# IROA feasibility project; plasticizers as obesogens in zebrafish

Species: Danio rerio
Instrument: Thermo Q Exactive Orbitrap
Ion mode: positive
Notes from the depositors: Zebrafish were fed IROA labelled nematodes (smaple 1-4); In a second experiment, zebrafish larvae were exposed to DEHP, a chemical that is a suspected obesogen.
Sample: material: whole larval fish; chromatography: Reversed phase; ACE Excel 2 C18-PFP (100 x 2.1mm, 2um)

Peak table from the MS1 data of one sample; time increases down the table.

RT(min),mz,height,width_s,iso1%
8.50,201.050,6.3e4,2,-
8.50,90.550,5.9e4,1,-
8.50,217.997,5.3e4,3,-
8.50,148.039,4.7e4,2,-
8.50,329.042,4.4e4,2,-
8.50,104.523,4.2e4,3,-
8.51,138.514,3.2e5,2,-
8.51,313.070,2.8e5,3,-
8.51,305.028,2.4e5,2,-
8.51,130.024,1.9e5,2,-
8.51,257.008,1.8e5,3,6
8.51,505.132,1.8e5,2,24
8.51,278.159,1.5e5,3,-
8.51,228.990,1.4e5,2,-
8.51,405.081,1.4e5,2,22
8.51,285.521,1.4e5,1,-
8.51,135.042,1.2e5,2,-
8.51,197.509,1.0e5,2,28
8.51,140.009,1.0e5,3,-
8.51,170.034,9.4e4,2,-
8.51,489.170,9.3e4,2,-
8.51,158.526,8.9e4,2,-
8.51,136.531,8.8e4,2,-
8.51,107.013,8.6e4,2,-
8.51,207.158,8.5e4,8,-
8.51,254.045,8.4e4,2,-
8.51,278.060,8.4e4,3,-
8.51,738.218,8.0e4,2,36
8.51,121.019,7.2e4,2,-
8.51,231.028,6.6e4,2,-
8.51,114.019,6.1e4,2,-
8.51,276.951,5.7e4,2,-
8.51,511.152,5.5e4,2,-
8.51,527.113,4.8e4,2,-
8.51,157.060,4.7e4,2,-
8.51,313.551,4.4e4,1,-
8.51,147.018,2.9e5,2,-
8.51,126.505,2.1e5,2,-
8.51,153.018,2.1e5,2,-
8.51,125.023,1.6e5,2,-
8.51,190.002,1.6e5,2,-
8.51,117.499,1.3e5,2,-
8.51,272.053,8.2e4,2,-
8.51,108.494,7.3e4,2,-
8.51,108.536,6.5e4,2,-
8.52,143.106,7.4e4,4,-
8.52,125.096,6.4e4,8,-
8.52,260.148,5.3e4,2,-
8.52,331.080,4.5e4,3,-
8.52,141.532,1.1e5,3,-
8.52,292.174,7.5e4,2,-
8.52,353.156,5.7e4,3,-
8.52,181.083,4.7e4,3,-
8.52,314.073,4.2e4,3,-
8.52,306.190,1.6e5,3,16
8.53,115.075,1.7e5,4,-
8.53,329.157,8.5e4,2,19
8.54,299.088,6.7e4,2,-
8.54,211.095,5.0e4,5,-
8.54,97.065,4.4e4,4,-
8.54,363.237,4.5e4,2,13
8.54,89.507,2.0e5,11,-
8.54,285.130,1.4e5,3,13
8.54,102.061,7.6e4,3,-
8.54,83.517,7.1e4,3,-
8.56,83.037,6.9e4,7,-
8.56,253.104,4.8e4,5,-
8.57,148.052,3.4e5,2,-
8.57,175.096,2.5e5,2,8
8.57,136.544,1.7e5,2,-
8.57,139.075,8.4e4,4,-
8.57,73.532,6.7e4,3,-
8.57,129.091,6.6e4,5,-
8.57,279.170,6.0e4,2,22
8.57,148.553,4.5e4,2,-
8.57,254.069,4.3e4,2,-
8.57,102.028,5.3e4,3,-
8.57,82.022,2.1e5,5,-
8.57,90.504,9.9e4,12,-
8.57,235.093,9.4e4,3,-
8.57,102.007,7.4e4,7,-
8.58,213.111,1.1e5,3,14
8.58,83.517,7.6e4,2,-
8.58,269.136,6.2e4,6,-
8.59,83.037,5.4e4,1,-
8.60,295.114,1.4e5,2,16
8.60,91.524,1.2e5,9,-
8.61,290.159,5.0e4,2,-
8.61,313.162,1.8e5,3,16
8.61,73.532,7.6e4,6,-
8.61,142.123,5.9e4,3,-
8.62,265.104,6.4e4,4,-
8.64,534.255,4.4e4,2,53
8.64,82.022,2.0e5,11,-
8.65,125.133,5.5e4,2,-
8.65,168.109,4.7e4,3,-
8.65,83.037,6.6e4,4,-
8.65,287.088,7.5e4,2,-
8.65,363.237,6.1e4,2,24
8.65,181.122,5.8e4,3,-
